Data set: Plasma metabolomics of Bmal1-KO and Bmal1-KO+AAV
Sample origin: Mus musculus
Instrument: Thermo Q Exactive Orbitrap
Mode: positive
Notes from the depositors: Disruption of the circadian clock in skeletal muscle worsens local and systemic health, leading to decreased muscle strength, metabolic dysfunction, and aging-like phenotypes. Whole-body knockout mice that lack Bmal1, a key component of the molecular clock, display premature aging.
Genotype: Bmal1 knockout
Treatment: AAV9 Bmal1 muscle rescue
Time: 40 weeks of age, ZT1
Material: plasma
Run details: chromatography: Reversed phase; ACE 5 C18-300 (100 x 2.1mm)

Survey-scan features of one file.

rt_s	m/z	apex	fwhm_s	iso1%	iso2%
905	89.507	6.3e5	2	-	-
905	90.507	2.0e5	20	-	-
905	113.964	1.9e5	77	-	-
905	156.042	1.1e5	13	-	-
906	377.234	2.0e5	3	22	-
907	89.507	6.2e5	1	-	-
907	97.515	1.8e5	79	-	-
907	241.215	1.9e5	8	21	-
908	141.958	2.6e5	41	-	-
908	182.985	9.6e5	55	-	-
908	417.335	4.9e5	3	29	-
908	835.601	2.9e5	80	-	-
908	129.127	1.2e5	7	-	-
909	89.507	7.3e5	6	-	-
909	379.283	2.7e5	3	27	-
909	403.231	1.8e5	3	24	-
909	287.221	1.3e5	3	-	-
909	146.980	1.6e5	117	-	-
909	304.247	1.8e5	3	-	-
909	140.068	9.4e5	26	-	-
909	111.117	7.4e5	3	9	-
909	110.522	6.7e5	76	-	-
909	311.255	1.5e5	5	21	-
910	99.512	3.8e5	128	-	-
910	99.014	1.8e5	49	-	-
910	107.070	3.5e5	5	6	-
910	289.273	2.1e5	6	21	-
910	306.299	1.7e5	5	-	-
912	144.982	3.6e5	117	-	-
912	576.401	1.2e5	5	-	-
912	154.990	3.4e5	81	-	-
913	826.594	1.6e5	26	53	-
914	225.618	8.2e5	3	28	-
914	246.131	2.3e5	3	-	-
914	226.618	2.1e5	3	25	-
914	247.132	1.4e5	3	32	-
914	205.105	4.5e5	3	30	-
914	245.226	5.6e5	3	-	-
914	382.243	1.8e5	2	52	-
914	281.246	1.4e5	3	19	-
914	121.101	1.2e5	113	-	-
915	300.289	2.2e5	3	20	-
915	540.446	1.8e5	6	29	-
916	510.390	2.2e5	7	30	-
916	89.507	6.5e5	1	-	-
916	836.609	1.8e5	77	-	-
917	405.298	1.3e5	3	28	-
918	90.507	1.9e5	5	-	-
919	496.419	3.2e5	7	33	-
921	98.014	1.8e5	113	-	-
923	90.507	1.8e5	5	-	-
923	263.236	6.5e5	3	17	-
923	205.105	1.6e5	3	24	-
923	245.226	1.3e5	3	-	-
924	834.597	5.2e5	94	-	-
924	337.272	3.4e5	3	24	-
924	225.618	1.9e5	3	29	-
924	89.507	5.9e5	3	-	-
924	289.273	1.8e5	4	18	-
925	452.393	6.6e5	6	27	5
925	326.304	1.2e5	5	-	-
925	650.437	2.9e5	9	40	9
926	303.231	2.7e5	5	20	-
927	89.507	5.8e5	3	-	-
927	90.507	1.6e5	3	-	-
927	228.231	1.4e5	4	16	-
928	226.158	1.4e5	3	-	-
929	352.320	1.9e5	4	26	-
929	89.507	6.1e5	1	-	-
930	408.367	9.3e5	7	25	4
930	195.122	2.0e5	9	-	-
930	560.367	1.7e5	6	35	-
930	391.340	2.5e5	7	28	-
933	89.507	5.6e5	3	-	-
933	725.555	3.4e5	40	-	-
933	333.150	2.1e5	3	22	39
934	279.231	8.1e5	3	19	-
934	726.558	1.7e5	40	-	-
934	705.579	2.4e5	57	-	-
934	90.507	1.8e5	4	-	-
935	89.507	5.4e5	4	-	-
935	251.046	1.9e5	4	18	-
936	364.341	7.8e5	7	22	3
936	151.096	5.0e5	7	-	-
936	347.314	2.2e5	7	25	-
936	255.231	1.2e5	27	17	-
937	90.507	1.7e5	2	-	-
937	704.576	9.4e5	60	-	-
938	371.314	7.8e5	9	-	-
939	89.507	5.2e5	2	-	-
939	372.318	2.0e5	9	-	-
939	90.507	1.8e5	1	-	-
939	393.296	1.2e5	10	27	-
940	388.341	1.5e5	9	30	-
940	90.507	1.5e5	1	-	-
941	90.507	1.7e5	2	-	-
942	89.507	4.6e5	2	-	-
942	352.290	2.7e5	39	-	-
942	406.747	2.1e5	39	-	-
943	90.507	1.7e5	1	-	-
943	89.507	4.6e5	3	-	-
944	107.070	2.1e5	8	-	-
945	343.786	6.7e5	40	-	-
945	184.072	1.3e5	74	-	-
945	347.314	1.4e5	4	23	-
946	371.100	1.7e5	3	35	23
946	554.174	3.1e5	3	54	35
948	89.507	4.2e5	1	-	-
948	90.507	1.6e5	2	-	-
949	330.250	6.4e5	3	13	-
950	90.507	1.7e5	2	-	-
950	391.340	1.2e5	4	-	-
950	383.165	1.7e5	3	27	45
951	90.507	1.9e5	1	-	-
951	235.205	1.3e5	5	21	-
952	89.507	4.6e5	6	-	-
952	344.288	1.5e5	42	-	-
952	270.278	1.5e5	4	20	-
953	100.510	1.5e5	77	-	-
954	427.360	4.7e5	5	-	-
954	90.507	1.8e5	3	-	-
955	313.272	2.2e5	4	26	-
955	331.283	3.8e5	3	22	-
955	89.507	4.1e5	2	-	-
957	89.507	3.7e5	1	-	-
957	90.507	1.7e5	3	-	-
958	89.507	3.8e5	2	-	-
958	90.507	1.8e5	1	-	-
961	89.507	3.4e5	2	-	-
961	90.507	1.8e5	3	-	-
961	200.164	1.3e5	4	-	-
962	350.177	1.5e5	3	26	79
962	255.231	3.7e5	4	17	-
962	89.507	3.3e5	1	-	-
964	265.252	4.3e5	3	21	-
964	359.305	1.3e5	3	-	-
964	226.626	1.2e5	4	44	-
964	313.320	1.2e5	3	20	-
964	256.263	4.1e5	4	17	-
964	287.236	1.3e5	3	26	-
964	359.165	1.5e5	4	31	60
965	89.507	3.1e5	3	-	-
965	90.507	1.6e5	1	-	-
966	89.507	3.5e5	3	-	-
966	90.507	1.8e5	2	-	-
968	90.507	1.7e5	1	-	-
968	337.234	1.3e5	4	25	-
968	332.278	3.6e5	4	21	-
968	89.507	3.1e5	1	-	-
970	331.283	1.7e5	4	-	-
970	282.278	6.3e5	4	20	-
971	89.507	2.9e5	2	-	-
971	462.360	1.5e5	25	-	-
972	89.507	2.8e5	1	-	-
973	331.262	2.3e5	3	14	-
973	90.507	2.0e5	2	-	-
975	553.404	6.6e5	8	-	-
975	90.507	1.9e5	2	-	-
976	554.406	1.4e5	8	14	-
977	578.416	2.5e5	8	36	-
977	89.507	2.9e5	5	-	-
977	90.507	1.8e5	2	-	-
978	104.107	2.0e5	9	-	-
978	357.298	4.9e5	3	23	-
978	339.288	1.5e5	4	28	-
979	89.507	2.6e5	2	-	-
979	804.548	1.3e5	5	-	-
979	443.409	1.3e5	92	-	-
979	807.567	3.8e5	4	-	-
979	337.166	3.5e5	5	-	-
979	730.592	1.5e5	51	-	-
979	782.562	1.1e6	7	-	-
979	832.580	7.0e5	5	-	-
979	574.382	4.7e5	4	33	7
979	90.507	1.7e5	3	-	-
979	808.579	1.0e6	5	48	-
979	140.068	8.6e5	3	5	-
979	263.236	6.5e5	3	20	-
979	335.165	2.6e5	4	22	-
979	376.192	1.7e5	4	25	-
980	806.564	8.4e5	4	-	-
980	442.406	3.8e5	92	-	-
980	833.583	3.6e5	5	-	-
980	725.555	2.7e5	5	46	11
980	796.521	1.3e5	6	-	-
980	339.161	1.3e5	5	-	-
980	89.507	2.4e5	2	-	-
981	813.614	2.0e5	128	-	-
982	282.278	1.2e5	7	-	-
982	89.507	2.5e5	2	-	-
983	90.507	1.8e5	3	-	-
984	729.588	3.0e5	55	-	-
985	90.507	2.0e5	3	-	-
986	89.507	2.7e5	6	-	-
987	269.225	1.1e6	4	22	2
989	356.292	1.9e5	35	-	-
990	89.507	2.5e5	2	-	-
993	383.366	4.3e5	35	31	-
994	331.262	3.6e5	3	22	-
995	89.507	2.0e5	1	-	-
